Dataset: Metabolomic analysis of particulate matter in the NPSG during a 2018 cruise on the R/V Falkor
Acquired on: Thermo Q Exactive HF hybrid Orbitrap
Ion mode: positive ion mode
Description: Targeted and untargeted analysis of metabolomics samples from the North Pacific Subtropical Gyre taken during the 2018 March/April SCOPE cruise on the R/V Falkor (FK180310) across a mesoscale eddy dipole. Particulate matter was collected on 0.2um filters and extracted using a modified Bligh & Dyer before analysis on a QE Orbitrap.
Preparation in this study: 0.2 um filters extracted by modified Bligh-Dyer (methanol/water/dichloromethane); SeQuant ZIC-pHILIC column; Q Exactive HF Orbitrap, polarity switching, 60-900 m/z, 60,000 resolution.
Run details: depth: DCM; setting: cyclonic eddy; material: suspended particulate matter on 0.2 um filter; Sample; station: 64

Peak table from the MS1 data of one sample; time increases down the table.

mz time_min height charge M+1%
130.047 9.81 1.3e5 - -
226.021 9.81 9.3e4 - -
189.076 9.81 6.6e4 - -
257.102 9.81 5.4e4 - -
241.004 9.81 4.4e4 - -
279.159 9.81 4.3e4 - -
80.980 9.81 4.2e4 - -
258.134 9.83 6.5e4 - -
249.185 9.83 3.4e4 - -
124.038 9.84 1.5e5 - -
138.028 9.84 6.7e4 - -
232.118 9.84 6.5e4 - -
316.176 9.84 4.8e4 - -
100.087 9.84 4.5e4 - -
410.239 9.84 3.9e4 - -
327.180 9.84 3.9e4 - -
271.116 9.84 3.7e4 - -
275.071 9.86 2.8e5 - -
99.045 9.86 2.8e5 - -
199.042 9.86 2.7e5 - -
313.001 9.86 2.7e5 1 30
94.546 9.86 2.5e5 - -
239.022 9.86 2.5e5 - -
206.103 9.86 2.0e5 - -
269.011 9.86 1.7e5 - -
167.107 9.86 1.5e5 - -
146.093 9.86 1.4e5 - -
120.066 9.86 1.4e5 - -
220.118 9.86 1.4e5 - -
153.055 9.86 1.3e5 - -
185.081 9.86 1.3e5 - -
364.233 9.86 1.2e5 - -
238.988 9.86 9.9e4 - -
212.128 9.86 9.8e4 - -
285.030 9.86 7.2e4 - -
156.102 9.86 6.9e4 - -
350.181 9.86 5.9e4 - -
172.097 9.86 5.7e4 - -
292.139 9.86 5.4e4 - -
394.244 9.86 5.3e4 - -
214.108 9.86 5.1e4 - -
157.980 9.86 4.3e4 - -
286.165 9.86 4.3e4 - -
207.138 9.86 4.3e4 - -
197.117 9.88 1.6e5 - -
194.118 9.88 1.5e5 - -
201.039 9.88 1.0e5 - -
121.065 9.88 8.6e4 - -
230.139 9.88 8.3e4 - -
200.042 9.88 8.2e4 - -
151.087 9.88 8.1e4 - -
95.049 9.88 6.9e4 - -
228.123 9.88 6.8e4 - -
308.207 9.88 5.3e4 - -
118.123 9.88 4.8e4 - -
311.185 9.88 4.7e4 - -
227.091 9.88 4.7e4 - -
153.102 9.88 4.4e4 - -
275.149 9.88 4.4e4 - -
251.164 9.88 4.1e4 - -
272.150 9.88 4.1e4 - -
280.139 9.88 4.1e4 - -
253.180 9.88 4.0e4 - -
192.102 9.88 4.0e4 - -
185.026 9.88 3.8e4 - -
108.081 9.88 3.8e4 - -
272.186 9.88 3.8e4 - -
96.089 9.88 3.8e4 - -
250.111 9.88 3.7e4 - -
297.049 9.88 3.7e4 - -
337.205 9.88 3.6e4 - -
325.201 9.89 4.4e4 - -
418.244 9.89 4.2e4 - -
267.977 9.89 3.7e4 - -
151.123 9.91 6.7e4 - -
239.164 9.91 4.5e4 - -
172.133 9.91 4.1e4 - -
172.116 9.91 4.0e4 - -
185.154 9.91 3.9e4 - -
173.081 9.92 6.4e4 - -
203.092 9.92 5.9e4 - -
218.103 9.92 5.7e4 - -
266.160 9.92 5.2e4 - -
119.069 9.92 4.6e4 - -
173.117 9.92 4.0e4 - -
197.081 9.92 3.6e4 - -
308.171 9.94 1.0e5 - -
131.118 9.95 1.4e5 - -
450.270 9.95 3.8e4 - -
84.045 9.97 1.7e5 - -
125.020 9.97 5.2e4 - -
151.112 9.98 1.0e5 - -
83.050 9.98 5.3e4 - -
262.129 9.98 3.7e4 - -
95.050 10.00 7.0e4 - -
259.118 10.00 4.2e4 - -
184.105 10.00 4.0e4 - -
286.114 10.01 1.1e5 - -
297.170 10.01 5.1e4 - -
168.066 10.03 3.0e5 - -
94.546 10.03 2.6e5 - -
202.108 10.03 1.3e5 - -
143.067 10.03 6.2e4 - -
246.134 10.03 5.9e4 - -
85.029 10.03 5.5e4 - -
249.185 10.03 4.3e4 - -
329.158 10.03 4.0e4 - -
295.191 10.03 3.6e4 - -
377.133 10.04 1.2e5 - -
371.187 10.04 1.0e5 - -
324.202 10.04 1.0e5 - -
217.107 10.04 9.0e4 - -
244.155 10.04 8.7e4 - -
337.154 10.04 7.2e4 - -
368.228 10.04 6.8e4 - -
133.059 10.04 6.5e4 - -
373.094 10.04 5.9e4 - -
436.255 10.04 5.8e4 - -
224.128 10.04 4.7e4 - -
304.212 10.04 4.4e4 - -
228.131 10.04 4.3e4 - -
264.181 10.04 4.2e4 - -
271.116 10.04 4.0e4 - -
222.149 10.04 3.4e4 - -
360.150 10.06 2.7e5 - -
282.119 10.06 7.0e4 - -
151.070 10.06 5.7e4 - -
365.093 10.06 5.2e4 - -
113.097 10.06 4.8e4 - -
365.106 10.07 1.7e5 - -
180.102 10.07 7.5e4 - -
102.046 10.07 7.1e4 - -
410.239 10.07 5.3e4 - -
188.092 10.07 5.1e4 - -
165.114 10.07 5.1e4 - -
399.115 10.07 5.0e4 - -
152.128 10.07 3.9e4 - -
272.186 10.07 3.8e4 - -
146.081 10.09 1.2e5 - -
376.143 10.09 6.1e4 - -
225.208 10.11 6.1e4 - -
127.039 10.11 5.6e4 - -
71.050 10.11 3.1e4 - -
318.191 10.12 1.9e5 - -
239.139 10.12 1.8e5 - -
290.160 10.12 1.8e5 - -
155.070 10.12 1.6e5 - -
292.176 10.12 1.5e5 - -
306.191 10.12 1.5e5 - -
171.065 10.12 1.4e5 - -
322.186 10.12 1.4e5 - -
348.202 10.12 1.1e5 - -
357.099 10.12 7.6e4 - -
169.134 10.12 7.1e4 - -
89.042 10.12 6.6e4 - -
420.260 10.12 5.8e4 - -
145.050 10.12 5.2e4 - -
149.133 10.12 4.7e4 - -
133.061 10.12 4.6e4 - -
225.123 10.12 4.6e4 - -
275.149 10.12 3.5e4 - -
204.123 10.14 1.9e5 - -
170.118 10.14 1.5e5 - -
320.207 10.14 1.4e5 - -
111.044 10.14 1.4e5 - -
380.228 10.14 1.3e5 - -
392.228 10.14 1.1e5 - -
264.144 10.14 1.0e5 - -
95.050 10.14 8.4e4 - -
290.196 10.14 7.8e4 - -
174.113 10.14 7.2e4 - -
133.101 10.14 6.8e4 - -
352.233 10.14 6.7e4 - -
408.259 10.14 5.9e4 - -
374.218 10.14 5.6e4 - -
196.097 10.14 5.2e4 - -
310.186 10.14 5.0e4 - -
360.202 10.14 4.5e4 - -
267.977 10.14 4.4e4 - -
89.060 10.14 4.3e4 - -
228.160 10.14 4.3e4 - -
184.097 10.14 3.6e4 - -
90.056 10.15 3.0e5 - -
167.068 10.15 7.1e4 - -
128.071 10.15 6.2e4 - -
88.040 10.15 4.4e4 - -
98.097 10.17 6.5e4 - -
338.218 10.17 5.7e4 - -
214.144 10.17 4.9e4 - -
141.139 10.17 4.0e4 - -
216.123 10.21 1.2e5 - -
87.045 10.23 6.9e4 - -
83.086 10.23 3.3e4 - -
86.061 10.24 1.4e5 - -
318.155 10.24 3.7e4 - -
241.155 10.26 5.5e4 - -
232.191 10.26 4.9e4 - -
226.108 10.26 4.7e4 - -
304.212 10.26 4.7e4 - -
153.102 10.26 3.5e4 - -
352.197 10.27 6.7e4 - -
122.105 10.27 3.9e4 - -
130.086 10.29 1.8e5 - -
148.106 10.29 5.4e4 - -
316.176 10.29 5.0e4 - -
138.055 10.29 4.2e4 - -
106.066 10.29 3.8e4 - -
336.326 10.29 3.8e4 - -
93.041 10.29 3.7e4 - -
113.060 10.30 2.3e5 - -
334.186 10.30 2.3e5 - -
62.982 10.30 2.2e5 - -
103.087 10.30 8.1e4 - -
87.056 10.30 6.3e4 - -
140.082 10.30 5.5e4 - -
187.144 10.30 5.3e4 - -
103.051 10.30 5.1e4 - -
80.980 10.30 4.9e4 - -
390.249 10.30 4.4e4 - -
346.186 10.30 4.3e4 - -
199.181 10.30 4.3e4 - -
390.212 10.30 3.8e4 - -
228.131 10.30 3.4e4 - -
304.176 10.32 1.2e5 - -
99.081 10.32 1.2e5 - -
276.181 10.32 1.0e5 - -
129.091 10.32 8.5e4 - -
168.102 10.32 6.4e4 - -
178.963 10.32 4.5e4 - -
191.107 10.32 4.2e4 - -
360.238 10.32 4.1e4 - -
236.150 10.32 3.9e4 - -
149.060 10.33 4.4e4 - -
257.102 10.33 3.4e4 - -
366.213 10.35 6.0e4 - -
418.244 10.35 4.5e4 - -
279.159 10.35 4.1e4 - -
214.108 10.35 3.3e4 - -
182.165 10.36 4.9e4 - -
207.102 10.36 4.4e4 - -
119.086 10.38 1.2e5 - -
114.956 10.38 3.9e4 - -
137.133 10.38 3.1e4 - -
118.062 10.39 1.5e5 - -
121.966 10.39 4.8e4 - -
159.117 10.39 4.7e4 - -
96.089 10.39 3.8e4 - -
106.050 10.41 9.5e4 - -
95.050 10.41 9.0e4 - -
178.123 10.41 6.0e4 - -
253.180 10.41 4.0e4 - -
173.117 10.41 3.6e4 - -
128.107 10.41 3.3e4 - -
186.113 10.43 9.4e4 - -
88.040 10.43 6.2e4 - -
302.925 10.44 4.4e4 - -
157.980 10.44 3.3e4 - -
344.207 10.44 3.1e4 - -
131.070 10.46 8.6e4 - -
302.196 10.46 6.9e4 - -
316.212 10.46 6.2e4 - -
145.061 10.46 6.2e4 - -
102.128 10.46 5.5e4 - -
294.155 10.46 5.1e4 - -
184.105 10.46 4.6e4 - -
76.040 10.47 1.3e5 - -
122.072 10.47 5.7e4 - -
249.185 10.47 4.5e4 - -
172.133 10.47 4.3e4 - -
139.123 10.49 1.9e5 - -
180.062 10.49 7.0e4 - -
231.123 10.49 5.2e4 - -
227.212 10.49 4.9e4 - -
327.180 10.49 4.6e4 - -
143.107 10.49 4.3e4 - -
259.118 10.49 4.0e4 - -
390.212 10.49 3.9e4 - -
318.155 10.49 3.8e4 - -
161.014 10.49 3.1e4 - -
171.102 10.50 2.2e5 - -
234.134 10.50 1.5e5 - -
107.086 10.50 1.5e5 - -
165.064 10.50 7.4e4 - -
95.050 10.50 7.3e4 - -
382.244 10.50 5.7e4 - -
141.139 10.50 4.1e4 - -
131.082 10.50 4.1e4 - -
264.181 10.50 4.1e4 - -
464.993 10.50 3.6e4 - -
152.082 10.50 3.5e4 - -
158.165 10.50 3.5e4 - -
376.233 10.52 1.0e5 - -
286.165 10.52 3.5e4 - -
299.185 10.52 3.2e4 - -
88.051 10.53 3.3e4 - -
116.107 10.55 1.4e5 - -
241.004 10.55 4.6e4 - -
228.160 10.55 4.2e4 - -
178.963 10.55 3.9e4 - -
140.082 10.55 3.8e4 - -
357.191 10.55 3.7e4 - -
141.001 10.55 3.5e4 - -
93.041 10.55 3.2e4 - -
313.044 10.56 4.4e4 - -
313.144 10.56 4.3e4 - -
378.249 10.56 4.2e4 - -
335.190 10.56 4.1e4 - -
228.131 10.56 3.9e4 - -
247.167 10.56 3.7e4 - -
297.170 10.59 4.7e4 - -
310.311 10.59 4.1e4 - -
207.138 10.59 4.0e4 - -
304.212 10.61 4.2e4 - -
285.133 10.62 5.1e4 - -
89.060 10.62 4.4e4 - -
236.149 10.62 3.7e4 - -
348.238 10.62 3.6e4 - -
122.105 10.62 3.5e4 - -
404.264 10.62 3.3e4 - -
143.154 10.64 4.2e4 - -
354.099 10.64 3.4e4 - -
175.072 10.67 7.4e4 - -
149.133 10.67 4.5e4 - -
183.113 10.67 3.6e4 - -
83.086 10.67 3.4e4 - -
275.149 10.72 3.9e4 - -
176.103 10.73 9.3e4 - -
159.077 10.73 8.5e4 - -
223.987 10.73 7.2e4 - -
270.012 10.73 4.4e4 - -
267.977 10.73 3.9e4 - -
222.953 10.73 3.8e4 - -
152.082 10.73 3.6e4 - -
221.117 10.73 3.5e4 - -
308.207 10.73 3.5e4 - -
303.959 10.75 4.9e4 - -
348.071 10.75 4.7e4 - -
418.244 10.75 4.2e4 - -
98.995 10.75 4.1e4 - -
97.040 10.75 4.1e4 - -
206.103 10.75 3.8e4 - -
225.124 10.75 3.3e4 - -
272.186 10.75 3.2e4 - -
163.076 10.76 6.5e4 - -
207.073 10.76 3.8e4 - -
376.197 10.76 3.6e4 - -
80.980 10.76 3.4e4 - -
249.185 10.76 3.3e4 - -
197.081 10.76 3.3e4 - -
94.546 10.78 2.6e5 - -
226.144 10.78 3.7e4 - -
153.102 10.78 3.7e4 - -
390.249 10.78 3.7e4 - -
192.062 10.78 3.4e4 - -
95.050 10.79 7.6e4 - -
416.052 10.79 4.6e4 - -
378.249 10.85 3.9e4 - -
102.055 10.87 1.1e5 - -
211.057 10.87 8.1e4 - -
252.083 10.87 5.7e4 - -
152.082 10.87 3.4e4 - -
244.191 10.87 3.2e4 - -
408.223 10.88 6.5e4 - -
138.055 10.88 3.8e4 - -
141.139 10.88 3.5e4 - -
233.039 10.90 5.6e4 - -
335.190 10.90 3.8e4 - -
172.133 10.90 3.4e4 - -
348.239 10.91 4.2e4 - -
304.212 10.91 3.8e4 - -
83.086 10.91 3.5e4 - -
182.045 10.94 1.3e5 - -
89.060 10.94 4.2e4 - -
408.259 10.94 4.1e4 - -
227.091 10.94 3.4e4 - -
137.060 10.96 5.6e4 - -
271.008 10.96 5.1e4 - -
207.102 10.96 4.0e4 - -
331.175 10.96 3.7e4 - -
114.956 10.96 3.5e4 - -
417.126 10.96 3.1e4 - -
377.146 10.98 1.3e5 - -
418.244 10.98 4.6e4 - -
310.311 10.98 4.0e4 - -
232.191 10.98 3.7e4 - -
418.160 10.99 1.2e5 - -
371.187 10.99 7.9e4 - -
60.058 10.99 6.5e4 - -
308.207 10.99 4.4e4 - -
264.181 10.99 4.1e4 - -
251.164 10.99 3.8e4 - -
95.050 11.01 8.1e4 - -
125.020 11.01 4.9e4 - -
330.191 11.01 4.5e4 - -
325.202 11.01 4.3e4 - -
228.160 11.01 4.1e4 - -
159.117 11.01 3.7e4 - -
289.165 11.01 3.1e4 - -
88.051 11.02 3.2e4 - -
143.011 11.04 5.5e4 - -
